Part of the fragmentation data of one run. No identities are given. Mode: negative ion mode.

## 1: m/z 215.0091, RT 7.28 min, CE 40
Ion m/z,relative abundance
215.0100,999
195.0067,44
194.9871,93
175.9012,17
175.0012,20
172.0030,25
166.9914,80
144.0083,103
128.9943,44
126.9989,29
116.9944,51

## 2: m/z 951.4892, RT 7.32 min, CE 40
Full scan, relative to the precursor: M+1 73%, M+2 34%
Ion m/z,relative abundance
875.1069,91
691.2968,88
531.3477,87
471.4264,87
355.0457,88
215.1758,78
201.1245,78
195.1406,91
193.9264,527
192.9271,84
149.9359,999
147.9200,102
109.9406,215
107.9249,286
95.9109,72
93.9456,148
91.9300,693
90.9320,749
90.9221,386
89.9240,93

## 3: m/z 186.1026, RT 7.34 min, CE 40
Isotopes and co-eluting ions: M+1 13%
Ion m/z,relative abundance
186.1027,999
170.0719,178
166.9920,42
158.8916,52
145.0761,46
142.8973,45
116.9943,68
92.9946,32

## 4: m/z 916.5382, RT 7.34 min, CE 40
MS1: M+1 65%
Ion m/z,relative abundance
158.9743,308
115.9193,999

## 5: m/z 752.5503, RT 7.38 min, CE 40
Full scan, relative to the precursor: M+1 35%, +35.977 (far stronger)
Ion m/z,relative abundance
752.5528,859
730.9884,71
281.2485,999
255.2328,713
226.8214,66
158.0263,205
117.0812,53
117.0392,53
78.9576,187
64.0711,47
56.9342,52

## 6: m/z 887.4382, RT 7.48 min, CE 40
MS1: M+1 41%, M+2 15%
Ion m/z,relative abundance
795.4345,191
762.7488,68
603.2028,76
555.2035,420
527.2050,118
523.5253,63
511.2108,189
372.9562,64
338.3556,61
288.9750,63
270.9663,70
256.2357,99
255.2336,177
196.0370,114
155.9013,61
78.9575,999

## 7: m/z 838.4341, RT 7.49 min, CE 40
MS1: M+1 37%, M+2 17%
Ion m/z,relative abundance
838.4366,386
820.4312,121
787.8262,72
778.5730,91
778.3933,193
751.5228,256
518.1971,92
420.2637,78
419.2596,85
324.0262,65
285.2709,76
284.2679,126
283.2661,169
270.1719,62
255.2323,319
196.8941,364
193.8049,63
186.1021,68
179.8915,154
178.8823,73
152.9947,212
141.9598,112
115.9194,167
114.9480,111
99.9244,221
78.9575,999

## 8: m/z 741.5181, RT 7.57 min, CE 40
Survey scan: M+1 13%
Ion m/z,relative abundance
741.5162,682
689.0587,168
491.4787,157
454.2810,164
340.1904,147
306.2416,240
305.2400,658
304.2355,999
303.2334,497
258.2462,146
257.2407,389
256.2371,485
255.2344,356
218.1650,142
198.2005,126
191.0705,134
186.0874,137
109.0091,128
96.9744,113
78.9575,246

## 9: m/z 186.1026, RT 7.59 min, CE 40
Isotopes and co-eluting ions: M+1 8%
Ion m/z,relative abundance
186.1028,999
170.0715,225
166.9929,30
158.8916,30
145.0759,42
142.8969,34
116.9942,53
99.9243,38
99.0035,23
97.9297,24
92.9941,35

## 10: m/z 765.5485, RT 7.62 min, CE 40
Ion m/z,relative abundance
705.5283,378
678.4594,37
655.7441,35
482.1252,36
479.2943,63
478.2924,48
459.7293,31
453.2831,81
452.2796,42
395.9888,33
330.2523,836
329.2491,845
304.2362,537
303.2325,696
282.2523,337
281.2486,498
259.2448,38
256.2365,584
255.2333,999
242.2211,275
241.2178,455
196.0372,95
168.0419,31
140.0103,181
122.0000,45
111.8596,34
78.9575,614
59.0122,60

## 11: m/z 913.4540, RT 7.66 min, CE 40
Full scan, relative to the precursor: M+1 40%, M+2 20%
Ion m/z,relative abundance
821.4477,174
665.4221,72
581.2181,249
576.5495,57
555.2040,73
535.2090,56
511.2167,77
270.9653,78
253.3198,58
196.0370,90
194.0211,55
155.9016,58
78.9575,999
74.0935,49

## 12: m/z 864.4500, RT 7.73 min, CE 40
Ion m/z,relative abundance
864.4478,580
846.4427,170
804.5629,583
804.4098,172
544.2206,145
494.3340,90
369.8291,62
327.2326,561
283.2437,92
281.2489,322
269.2486,428
196.8937,384
180.8988,74
179.8914,285
152.9945,133
141.9590,106
115.9192,199
114.9478,96
99.9243,308
98.9477,62
86.0290,70
78.9574,999

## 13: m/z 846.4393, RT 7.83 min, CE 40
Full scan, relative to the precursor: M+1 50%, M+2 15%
Ion m/z,relative abundance
846.4398,458
842.4122,48
828.4307,193
786.4026,180
744.4990,44
520.2150,68
519.2001,39
502.2046,264
459.1617,35
375.2325,112
327.2354,36
239.2384,203
196.8943,478
180.8990,104
179.8914,293
141.9590,108
134.9842,37
116.9270,40
115.9195,186
114.9482,64
99.9243,298
78.9575,999

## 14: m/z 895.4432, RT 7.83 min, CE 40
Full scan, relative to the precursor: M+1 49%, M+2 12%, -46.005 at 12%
Ion m/z,relative abundance
803.4285,264
539.2084,547
527.2065,67
511.2109,265
509.1971,63
495.2174,150
493.2001,124
491.1837,94
437.2854,64
436.2840,73
248.9474,48
242.2539,43
239.2386,54
218.1394,46
214.9400,86
187.8915,147
175.0500,42
171.8972,48
170.8885,71
155.9016,75
139.9065,85
78.9575,999

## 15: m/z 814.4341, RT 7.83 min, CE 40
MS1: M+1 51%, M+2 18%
Ion m/z,relative abundance
814.4323,912
796.4301,128
754.3911,378
746.5102,186
511.0896,95
327.2340,264
279.2323,366
255.2334,553
196.8939,524
179.8914,248
152.9944,204
115.9193,175
114.9472,101
108.9570,80
99.9244,295
95.0047,75
83.8870,73
78.9575,999

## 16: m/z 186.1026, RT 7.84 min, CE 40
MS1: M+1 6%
Ion m/z,relative abundance
186.1029,999
170.0714,276
167.0869,24
166.9920,34
162.9341,27
158.8918,32
145.0762,50
137.9726,24
116.9942,32
99.9243,48
95.8666,25
92.9941,28
70.0649,32

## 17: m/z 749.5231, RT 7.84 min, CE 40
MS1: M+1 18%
Ion m/z,relative abundance
749.5248,999
439.2949,143
438.2899,234
437.2873,188
330.2446,270
329.2409,756
328.2372,939
327.2340,368
285.2509,186
284.2481,323
283.2428,142
281.2470,145
268.9594,88
240.2429,104
196.0369,116
140.0104,126
134.0737,93
105.9251,82
78.9575,812
59.0122,133

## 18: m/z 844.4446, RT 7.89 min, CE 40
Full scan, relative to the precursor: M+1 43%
Ion m/z,relative abundance
844.4498,466
838.6227,79
826.4293,138
784.4036,227
638.0557,104
511.5231,91
500.2089,277
375.2328,143
283.2637,119
239.2366,107
194.8998,426
178.9050,158
177.8970,315
152.9950,143
139.9654,168
113.9248,172
112.9535,103
97.9298,255
96.9587,108
78.9575,999

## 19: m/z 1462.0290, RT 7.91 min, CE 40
Ion m/z,relative abundance
746.5162,999
714.5092,636
452.2802,35
436.2848,102
327.2332,443
283.2441,88
279.2326,688
255.2328,303
239.2373,32
196.0369,40
140.0107,69

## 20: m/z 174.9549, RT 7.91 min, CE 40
Ion m/z,relative abundance
174.9555,74
154.9920,107
146.9601,999
118.9650,449

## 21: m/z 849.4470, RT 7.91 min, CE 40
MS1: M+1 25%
Ion m/z,relative abundance
846.4142,69
843.1426,67
831.4388,179
789.4037,163
762.5228,132
630.9978,60
504.2045,144
433.2745,98
382.8815,59
328.2365,122
327.2348,171
284.2731,72
241.8103,52
240.2414,98
198.8962,94
197.8945,136
196.8943,174
180.8918,69
166.1527,56
152.9948,105
134.9846,87
115.9197,83
100.9244,72
99.9244,100
80.9616,111
78.9575,999
69.9696,108

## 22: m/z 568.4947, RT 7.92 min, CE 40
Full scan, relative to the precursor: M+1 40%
Ion m/z,relative abundance
522.4918,999
452.5500,255
428.7414,260
380.9923,284
363.7985,244
291.0753,307
257.1389,268

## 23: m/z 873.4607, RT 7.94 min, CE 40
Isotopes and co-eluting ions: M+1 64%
Ion m/z,relative abundance
873.4606,904
716.6635,126
643.5071,134
569.7859,119
384.4530,130
196.8945,381
179.8914,320
152.9944,240
116.9269,250
115.9192,428
99.9243,243
78.9575,999

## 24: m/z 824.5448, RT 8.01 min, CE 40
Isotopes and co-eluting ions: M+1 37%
Ion m/z,relative abundance
824.5508,749
655.9152,142
646.1003,151
519.7979,134
432.6994,132
421.0255,114
303.2328,999
283.2638,515
243.2788,131
218.9396,118
212.8862,115
163.9840,117
109.0368,112
108.0225,101
78.9575,384
59.0121,133

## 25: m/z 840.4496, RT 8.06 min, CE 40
Ion m/z,relative abundance
840.4520,532
822.4412,77
780.5594,774
780.4067,175
764.6936,42
738.5069,46
696.2161,45
494.3268,110
303.2327,999
281.2486,162
279.2327,223
269.2486,613
259.2424,63
224.0690,43
196.8947,299
180.8991,53
179.8910,132
168.0422,45
152.9949,111
141.9589,64
115.9197,95
114.9481,61
99.9244,173
78.9575,757
76.8913,38

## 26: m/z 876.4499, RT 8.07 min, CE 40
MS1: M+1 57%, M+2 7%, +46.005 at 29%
Ion m/z,relative abundance
876.4526,474
858.4453,137
816.4037,143
649.0203,72
641.9927,75
618.5981,89
558.0099,92
532.2168,237
530.7686,103
355.8117,69
269.2484,332
204.1587,59
196.8947,404
180.9002,82
179.8908,284
152.9948,126
141.9593,109
115.9196,173
99.9243,219
78.9575,999

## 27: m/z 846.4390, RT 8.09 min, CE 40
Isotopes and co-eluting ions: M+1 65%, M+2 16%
Ion m/z,relative abundance
846.4401,402
842.4119,42
828.4311,216
786.3933,173
744.5024,35
520.2138,73
502.2031,318
500.1865,48
375.2328,123
239.2382,197
219.9239,62
204.9240,35
196.8942,481
180.8997,132
179.8913,307
178.8831,34
163.8956,34
141.9590,113
134.9835,44
116.9269,44
115.9194,164
114.9477,77
99.9243,295
78.9575,999

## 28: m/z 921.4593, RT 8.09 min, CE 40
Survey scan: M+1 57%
Ion m/z,relative abundance
911.8431,73
878.8840,74
829.4534,174
594.0146,68
565.2214,544
537.2275,226
535.2131,100
521.2311,155
519.2171,123
504.9124,58
463.3035,76
462.3022,70
436.2283,59
252.9546,57
214.9405,67
208.9963,55
198.8977,55
187.8923,82
180.8375,55
170.8885,93
155.9014,72
139.9069,96
138.8921,49
78.9575,999

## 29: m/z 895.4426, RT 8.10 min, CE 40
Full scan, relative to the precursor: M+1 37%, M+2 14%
Ion m/z,relative abundance
803.4358,304
554.7147,71
540.5640,82
539.2084,517
511.2123,270
495.2178,195
493.2042,143
437.2859,78
436.2855,96
387.9257,79
279.8971,76
187.8924,140
170.8892,71
139.9067,158
104.9207,73
78.9575,999
70.0688,84
62.9624,86

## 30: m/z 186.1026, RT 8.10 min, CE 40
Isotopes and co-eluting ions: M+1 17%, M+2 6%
Ion m/z,relative abundance
186.1028,999
170.0710,217
158.8920,29
145.0759,52
116.9942,50
99.9243,42
92.9938,28

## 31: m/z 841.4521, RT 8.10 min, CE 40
Ion m/z,relative abundance
841.4567,784
823.4486,78
781.5643,999
781.4139,241
773.5376,87
495.3286,62
335.1252,61
304.2355,619
303.2331,667
282.2510,88
281.2477,165
280.2387,75
279.2338,178
270.2513,277
269.2484,390
196.8939,224
179.8915,148
152.9956,55
115.9193,88
99.9242,154
81.9748,51
78.9575,838

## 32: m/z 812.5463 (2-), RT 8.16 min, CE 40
Ion m/z,relative abundance
812.5452,497
752.5572,389
725.5144,999
510.2787,39
461.2137,38
441.2411,65
437.2686,58
419.2563,203
305.2487,261
304.2357,65
303.2309,126
287.8499,47
283.2637,969
203.0018,32
152.9947,538

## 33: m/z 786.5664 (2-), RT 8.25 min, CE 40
Ion m/z,relative abundance
726.5464,904
699.4982,131
464.3141,64
283.2643,194
279.2327,999
224.0686,34
152.9948,87

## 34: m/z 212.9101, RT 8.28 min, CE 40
Ion m/z,relative abundance
212.9106,268
192.9902,128
173.0008,40
164.9958,44
144.9893,39
118.9228,999
116.9944,36
112.9839,46
68.9941,44

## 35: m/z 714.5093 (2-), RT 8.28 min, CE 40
Ion m/z,relative abundance
1167.1458,45
1131.6599,45
764.8235,53
714.5112,550
439.7682,39
369.4533,39
334.7595,35
326.9098,36
279.2324,999
255.2337,475
253.2178,42
251.2009,63
202.7981,42
186.2620,40
162.4769,35
140.0110,71
132.7718,42
118.1433,36
106.4345,35

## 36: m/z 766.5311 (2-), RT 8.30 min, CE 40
Ion m/z,relative abundance
1119.4899,39
1074.7532,46
766.5322,999
717.9293,40
499.0340,39
353.5293,39
307.2629,43
304.2387,38
303.2238,236
302.2208,427
301.2160,294
285.2710,160
284.2669,351
283.2645,256
279.2333,38
257.2287,45
225.9663,35
196.0366,39
167.0197,33
140.0108,101
115.9191,34

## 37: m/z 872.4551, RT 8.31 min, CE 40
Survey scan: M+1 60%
Ion m/z,relative abundance
872.4604,304
854.4474,115
812.4158,126
528.2202,216
459.3073,76
429.0365,90
196.8938,436
179.8913,244
141.9591,110
115.9193,405
107.0493,72
99.9244,212
78.9575,999

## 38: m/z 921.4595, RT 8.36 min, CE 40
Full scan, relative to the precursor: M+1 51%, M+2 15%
Ion m/z,relative abundance
829.4529,179
565.2221,498
537.2278,162
535.2079,110
521.2363,106
519.2115,86
492.7252,98
462.1293,80
405.8495,77
379.1545,78
307.8568,87
171.8973,75
155.9016,117
78.9575,999

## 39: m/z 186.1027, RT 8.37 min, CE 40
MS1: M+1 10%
Ion m/z,relative abundance
186.1029,999
170.0713,161
158.8919,25
145.0753,49
142.8969,41
127.8882,27
116.9945,37
115.9195,131
99.9243,69
92.9943,26
70.0643,28

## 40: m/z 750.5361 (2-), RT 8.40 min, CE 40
Ion m/z,relative abundance
1405.8623,20
750.5370,999
440.3064,76
439.3013,103
438.3001,62
421.2923,34
420.2907,26
377.2487,21
329.2390,169
328.2372,231
327.2332,151
303.2319,53
285.2495,28
284.2455,74
283.2429,44
260.3034,16
223.8097,16
154.1208,14
153.2188,14
147.5685,15
145.2615,13
140.0103,59
138.6098,13
112.3029,15

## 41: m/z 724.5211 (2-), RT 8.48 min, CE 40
Ion m/z,relative abundance
1350.6804,37
1290.4426,38
1074.4585,35
941.1412,34
724.5223,999
438.2890,81
437.2879,77
436.2849,47
305.2386,288
304.2362,597
303.2326,424
259.2428,43
196.0369,58
182.4980,26
163.0839,27
140.0107,78
126.0549,26
115.9197,30

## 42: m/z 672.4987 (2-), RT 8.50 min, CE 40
Ion m/z,relative abundance
672.4995,525
436.2849,50
281.2484,74
255.2322,36
253.2176,999
227.2015,173
196.0366,32

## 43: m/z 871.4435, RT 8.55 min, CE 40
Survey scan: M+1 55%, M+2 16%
Ion m/z,relative abundance
779.4365,211
669.3840,48
539.2068,556
511.2117,289
509.1935,50
495.2158,151
493.2039,88
491.1858,94
436.2857,76
301.8063,40
248.2933,39
214.9394,53
187.8913,80
180.8971,44
171.8978,35
170.8888,57
164.9025,47
161.8209,36
155.9016,58
139.9071,101
78.9575,999
71.0540,35

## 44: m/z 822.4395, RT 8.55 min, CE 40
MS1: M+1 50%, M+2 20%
Ion m/z,relative abundance
822.4406,682
804.4293,277
762.3992,250
566.5167,104
517.0930,91
502.1992,178
404.3701,90
381.9440,88
375.2327,128
239.2385,279
204.9221,89
196.8940,536
180.8988,111
179.8910,346
151.0884,88
115.9192,180
99.9243,339
78.9574,999

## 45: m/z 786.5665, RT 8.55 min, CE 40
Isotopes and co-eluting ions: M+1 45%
Ion m/z,relative abundance
726.5481,567
283.2654,123
279.2327,999
172.8873,46
84.8877,48
78.9575,234
66.0513,51
56.0288,43

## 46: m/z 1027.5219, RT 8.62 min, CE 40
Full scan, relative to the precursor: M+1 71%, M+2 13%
Ion m/z,relative abundance
724.2933,88
613.1629,104
211.0537,92
193.9258,627
192.9285,149
179.8946,81
149.9359,999
148.9591,77
147.9204,123
146.9214,87
110.9284,69
109.9405,244
107.9249,251
93.9458,107
91.9297,738
90.9319,790
90.9221,507
89.9242,108
78.0214,77

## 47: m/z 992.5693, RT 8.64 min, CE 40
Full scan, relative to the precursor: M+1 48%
Ion m/z,relative abundance
158.9745,287
116.9273,38
115.9194,999

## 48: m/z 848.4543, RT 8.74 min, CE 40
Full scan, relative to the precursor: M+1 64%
Ion m/z,relative abundance
848.4557,787
788.4374,165
734.1918,170
200.8954,163
196.8945,413
179.8914,322
148.8898,182
115.9196,190
99.9243,328
92.0828,135
78.9574,999
71.9915,163

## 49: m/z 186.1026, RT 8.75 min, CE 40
Ion m/z,relative abundance
186.1027,999
170.0716,163
166.9918,39
158.8918,90
142.8970,49
116.9943,52
102.9870,32
100.9893,32

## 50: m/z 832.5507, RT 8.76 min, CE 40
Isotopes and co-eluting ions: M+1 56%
Ion m/z,relative abundance
832.5577,921
824.2410,136
669.1727,143
376.3714,130
327.2338,999
283.2441,340
277.9598,126
277.8531,111
221.8893,118
114.0742,143
98.9478,692
78.9575,470

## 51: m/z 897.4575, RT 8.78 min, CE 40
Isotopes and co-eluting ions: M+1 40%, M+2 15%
Ion m/z,relative abundance
888.2504,75
879.0525,79
805.4514,211
565.2260,155
543.2151,67
539.2068,405
511.2143,211
495.2129,126
492.4913,68
453.9411,76
436.2819,74
310.1562,57
239.2399,73
187.8915,80
170.8892,90
139.9062,67
78.9575,999
71.9817,57
62.9623,68

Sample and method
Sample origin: Mus musculus
MS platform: Thermo Q Exactive Plus Orbitrap
Preparation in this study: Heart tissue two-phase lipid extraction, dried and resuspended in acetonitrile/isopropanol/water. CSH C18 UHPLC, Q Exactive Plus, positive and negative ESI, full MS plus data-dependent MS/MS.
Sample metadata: method: negative ion mode, reversed phase C18; genotype: Fgf21 floxed control (wild type); time: 2 weeks post-surgery; material: heart; treatment: sham surgery (control)
Project: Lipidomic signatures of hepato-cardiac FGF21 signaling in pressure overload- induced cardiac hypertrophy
